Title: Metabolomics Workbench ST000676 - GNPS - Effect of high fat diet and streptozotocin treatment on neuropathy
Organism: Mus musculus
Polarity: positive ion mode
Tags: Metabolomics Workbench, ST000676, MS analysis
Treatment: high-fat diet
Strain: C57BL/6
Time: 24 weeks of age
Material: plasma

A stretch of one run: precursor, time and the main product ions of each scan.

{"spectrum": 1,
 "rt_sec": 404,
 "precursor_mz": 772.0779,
 "Mz": [772.081, 761.587, 760.583, 724.494, 723.489, 600.502, 599.506, 185.076, 184.073],
 "ab": [19, 78, 100, 12, 11, 5, 4, 7, 68]}

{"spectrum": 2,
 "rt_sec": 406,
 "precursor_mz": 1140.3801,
 "Mz": [834.600, 760.624, 760.588, 760.568, 550.299, 524.366, 506.375],
 "ab": [100, 7, 12, 12, 5, 11, 8]}

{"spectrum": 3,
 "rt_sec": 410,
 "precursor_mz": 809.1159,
 "Mz": [806.000, 790.589, 789.633, 789.605, 788.611, 787.610, 786.602, 773.497, 750.517, 749.507, 626.517, 625.512, 603.525, 185.073, 184.073, 146.982],
 "ab": [5, 4, 8, 14, 27, 28, 64, 8, 23, 39, 19, 34, 11, 5, 100, 5]}

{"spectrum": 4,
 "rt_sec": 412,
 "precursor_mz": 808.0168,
 "Mz": [788.605, 787.605, 786.601, 749.512, 184.072],
 "ab": [30, 100, 83, 5, 30]}

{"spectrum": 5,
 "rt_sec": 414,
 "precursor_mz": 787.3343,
 "Mz": [785.096, 185.075, 184.962, 184.072, 125.000, 86.097],
 "ab": [13, 26, 4, 100, 9, 4]}

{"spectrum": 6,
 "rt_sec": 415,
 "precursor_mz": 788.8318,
 "Mz": [786.096, 186.077, 185.075, 184.072, 125.000],
 "ab": [18, 35, 57, 100, 8]}

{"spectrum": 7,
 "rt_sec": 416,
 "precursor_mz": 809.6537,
 "Mz": [807.042, 791.644, 786.603, 750.515, 749.513, 626.522, 625.519, 604.542, 184.073, 146.981],
 "ab": [5, 5, 28, 50, 8, 34, 8, 8, 100, 4]}

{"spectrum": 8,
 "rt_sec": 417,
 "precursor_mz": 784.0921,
 "Mz": [185.074, 184.073],
 "ab": [7, 100]}

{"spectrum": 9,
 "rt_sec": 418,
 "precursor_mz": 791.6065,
 "Mz": [791.615, 786.596, 774.596, 749.508, 748.503, 737.529, 737.503, 650.519, 629.583, 628.546, 625.512, 613.507, 611.588, 606.556, 591.565, 187.082, 186.078, 185.076, 184.073],
 "ab": [100, 9, 10, 1, 3, 1, 1, 5, 1, 1, 1, 1, 1, 1, 1, 1, 3, 2, 7]}

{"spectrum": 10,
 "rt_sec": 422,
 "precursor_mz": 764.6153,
 "Mz": [623.538, 579.535, 387.288, 184.074],
 "ab": [16, 100, 6, 8]}

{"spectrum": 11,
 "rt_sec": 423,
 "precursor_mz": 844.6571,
 "Mz": [786.600, 184.072],
 "ab": [100, 17]}

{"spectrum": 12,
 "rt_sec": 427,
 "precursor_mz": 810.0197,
 "Mz": [785.588, 784.584, 626.517, 184.073],
 "ab": [15, 22, 4, 100]}

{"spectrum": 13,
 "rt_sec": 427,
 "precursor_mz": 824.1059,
 "Mz": [824.103, 813.621, 812.617, 775.521, 184.073],
 "ab": [11, 32, 33, 5, 100]}

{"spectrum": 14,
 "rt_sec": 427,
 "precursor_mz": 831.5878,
 "Mz": [831.593, 828.918, 828.577, 824.608, 820.604, 818.641, 816.587, 814.641, 813.687, 813.657, 812.625, 812.595, 791.496, 773.622, 772.573, 772.544, 772.502, 772.445, 744.581, 690.311, 689.456, 678.484, 648.562, 629.538, 535.549, 528.342, 506.367, 465.349, 464.337, 463.328, 186.076, 185.075, 184.072],
 "ab": [100, 1, 3, 2, 1, 1, 1, 1, 1, 1, 3, 1, 1, 17, 1, 1, 1, 1, 1, 1, 2, 1, 1, 2, 1, 6, 4, 2, 4, 4, 1, 2, 11]}

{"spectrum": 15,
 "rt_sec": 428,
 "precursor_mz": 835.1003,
 "Mz": [835.096, 776.533, 775.520, 652.537, 651.530, 630.554, 629.554, 184.072, 146.980],
 "ab": [31, 59, 100, 42, 93, 8, 13, 43, 9]}

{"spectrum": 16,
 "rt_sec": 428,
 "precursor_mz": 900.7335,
 "Mz": [813.622, 812.614, 800.616, 184.073],
 "ab": [100, 12, 5, 7]}

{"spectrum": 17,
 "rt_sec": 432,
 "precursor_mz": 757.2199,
 "Mz": [722.536, 616.579, 616.564, 615.586, 615.558, 370.354, 369.352, 184.078, 184.070],
 "ab": [18, 25, 8, 8, 100, 26, 42, 67, 9]}

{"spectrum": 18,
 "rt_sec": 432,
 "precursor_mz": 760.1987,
 "Mz": [185.075, 184.073],
 "ab": [9, 100]}

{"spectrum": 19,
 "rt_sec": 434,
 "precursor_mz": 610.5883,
 "Mz": [610.589, 608.641, 593.517, 575.502, 552.560, 534.526, 504.537, 369.351, 147.116, 59.063],
 "ab": [100, 1, 1, 2, 1, 4, 1, 13, 1, 13]}

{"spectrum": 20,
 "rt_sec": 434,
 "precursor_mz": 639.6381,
 "Mz": [639.638, 622.477, 622.407, 622.316, 621.607, 566.262, 566.237, 552.531, 534.520, 510.193, 509.184, 370.362, 369.355, 312.284, 283.273, 264.271, 88.113],
 "ab": [100, 1, 1, 14, 2, 2, 2, 8, 17, 3, 1, 1, 1, 2, 1, 5, 25]}

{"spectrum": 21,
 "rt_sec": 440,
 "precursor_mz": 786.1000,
 "Mz": [767.643, 184.073],
 "ab": [4, 100]}

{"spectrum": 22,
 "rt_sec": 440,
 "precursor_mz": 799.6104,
 "Mz": [789.616, 788.614, 765.522, 764.515, 751.523, 627.533, 185.076, 184.073],
 "ab": [6, 100, 9, 14, 10, 4, 5, 48]}

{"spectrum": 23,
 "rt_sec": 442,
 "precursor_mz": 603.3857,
 "Mz": [603.387, 586.458, 491.166, 370.364, 369.368, 279.111, 223.054],
 "ab": [64, 47, 43, 63, 100, 54, 10]}

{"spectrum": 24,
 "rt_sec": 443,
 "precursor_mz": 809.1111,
 "Mz": [809.121, 807.034, 806.544, 786.608, 785.639, 784.566, 783.545, 782.560, 781.629, 781.547, 780.548, 750.592, 750.552, 750.531, 750.507, 749.592, 749.552, 749.487, 748.575, 748.543, 722.552, 721.548, 640.578, 626.577, 626.525, 625.569, 625.509, 624.581, 624.541, 613.559, 613.533, 580.542, 579.537, 184.073, 146.977],
 "ab": [54, 5, 8, 10, 10, 39, 8, 10, 5, 20, 16, 20, 8, 21, 9, 33, 59, 13, 19, 8, 10, 46, 9, 5, 16, 60, 34, 6, 19, 44, 7, 13, 7, 100, 11]}

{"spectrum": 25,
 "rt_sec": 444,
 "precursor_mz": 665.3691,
 "Mz": [665.373, 623.325, 605.313, 567.264, 511.194, 215.139],
 "ab": [54, 100, 17, 52, 8, 5]}

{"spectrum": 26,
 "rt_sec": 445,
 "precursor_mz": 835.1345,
 "Mz": [833.597, 833.571, 832.583, 814.663, 814.629, 810.593, 809.646, 809.589, 808.588, 777.616, 776.631, 776.603, 775.582, 774.579, 653.552, 652.556, 651.588, 651.525, 650.594, 372.100, 356.071, 185.075, 184.072],
 "ab": [5, 6, 14, 6, 21, 11, 5, 9, 10, 13, 11, 15, 21, 14, 7, 4, 17, 5, 4, 5, 5, 7, 100]}

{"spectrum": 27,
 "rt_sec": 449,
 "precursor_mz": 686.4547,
 "Mz": [408.301, 391.283, 369.353, 279.158, 261.155, 205.086, 167.034, 149.022],
 "ab": [5, 100, 4, 43, 4, 10, 10, 31]}

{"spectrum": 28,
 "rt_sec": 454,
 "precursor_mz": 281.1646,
 "Mz": [281.163, 207.092, 206.090, 151.028, 150.026, 149.022, 121.030],
 "ab": [26, 19, 11, 100, 73, 64, 4]}

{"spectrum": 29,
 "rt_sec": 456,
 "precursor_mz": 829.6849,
 "Mz": [822.650, 821.656, 811.671, 796.623, 770.503, 770.470, 646.488, 185.077, 184.073],
 "ab": [21, 9, 8, 6, 14, 13, 22, 8, 100]}

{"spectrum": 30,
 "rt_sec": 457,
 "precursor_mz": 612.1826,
 "Mz": [612.179, 610.264, 595.528, 595.506, 579.170, 577.504, 576.514, 576.487, 491.058, 369.362, 369.342, 357.066, 356.079, 356.058, 355.064, 341.300, 340.305, 340.292, 339.291, 338.280, 338.265, 337.274, 315.278, 314.282, 313.272, 312.265, 311.252, 283.050, 283.043, 282.060, 282.045, 281.046, 268.993, 266.996, 264.240, 221.081],
 "ab": [100, 2, 3, 3, 1, 23, 8, 4, 3, 7, 4, 15, 3, 2, 9, 4, 2, 8, 6, 9, 2, 3, 9, 11, 9, 7, 4, 2, 2, 2, 2, 2, 4, 2, 3, 4]}

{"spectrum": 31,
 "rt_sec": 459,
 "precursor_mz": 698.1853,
 "Mz": [698.191, 656.158, 638.162, 594.171, 521.138],
 "ab": [37, 9, 100, 17, 14]}

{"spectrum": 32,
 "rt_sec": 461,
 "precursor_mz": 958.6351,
 "Mz": [958.640, 680.478, 663.453, 607.389],
 "ab": [14, 40, 100, 9]}

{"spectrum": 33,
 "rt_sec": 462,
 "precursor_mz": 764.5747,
 "Mz": [764.573, 762.137, 663.455, 623.578, 623.536, 617.173, 607.412, 607.395, 579.537, 579.493, 551.320, 495.264, 185.083, 184.081, 184.069, 102.127, 101.109],
 "ab": [100, 2, 14, 4, 3, 1, 2, 8, 18, 1, 3, 5, 1, 1, 2, 5, 1]}

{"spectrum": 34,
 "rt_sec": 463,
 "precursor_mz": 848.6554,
 "Mz": [848.660, 790.634, 184.073],
 "ab": [100, 89, 15]}

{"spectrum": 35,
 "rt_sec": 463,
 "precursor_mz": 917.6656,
 "Mz": [917.666, 835.663, 776.589, 652.600],
 "ab": [100, 93, 13, 5]}

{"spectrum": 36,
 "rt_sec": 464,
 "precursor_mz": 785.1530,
 "Mz": [760.568, 750.546, 725.490, 644.594, 643.593, 642.586, 185.074, 184.073],
 "ab": [19, 5, 5, 31, 54, 13, 13, 100]}

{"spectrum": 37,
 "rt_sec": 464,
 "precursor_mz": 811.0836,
 "Mz": [752.578, 751.579, 750.578, 627.588, 626.584, 184.074],
 "ab": [6, 100, 11, 66, 12, 13]}

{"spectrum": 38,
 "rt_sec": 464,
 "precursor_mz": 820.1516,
 "Mz": [820.152, 813.715, 813.680, 802.675, 790.639, 790.604, 790.093, 776.587, 766.534, 762.572, 761.617, 761.563, 760.624, 760.595, 636.635, 631.635, 630.598, 613.615, 613.576, 612.628, 612.599, 604.592, 587.598, 586.582, 186.082, 185.079, 184.073],
 "ab": [100, 1, 1, 1, 2, 3, 1, 1, 1, 1, 2, 1, 2, 2, 4, 2, 2, 1, 1, 1, 1, 1, 2, 1, 1, 1, 7]}

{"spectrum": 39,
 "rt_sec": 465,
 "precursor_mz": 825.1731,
 "Mz": [825.168, 814.684, 813.680, 777.598, 776.593, 653.605, 652.599, 185.075, 184.073],
 "ab": [29, 95, 100, 15, 18, 6, 11, 5, 82]}

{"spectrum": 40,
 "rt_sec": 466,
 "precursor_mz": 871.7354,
 "Mz": [871.737, 813.685, 184.073],
 "ab": [23, 100, 12]}
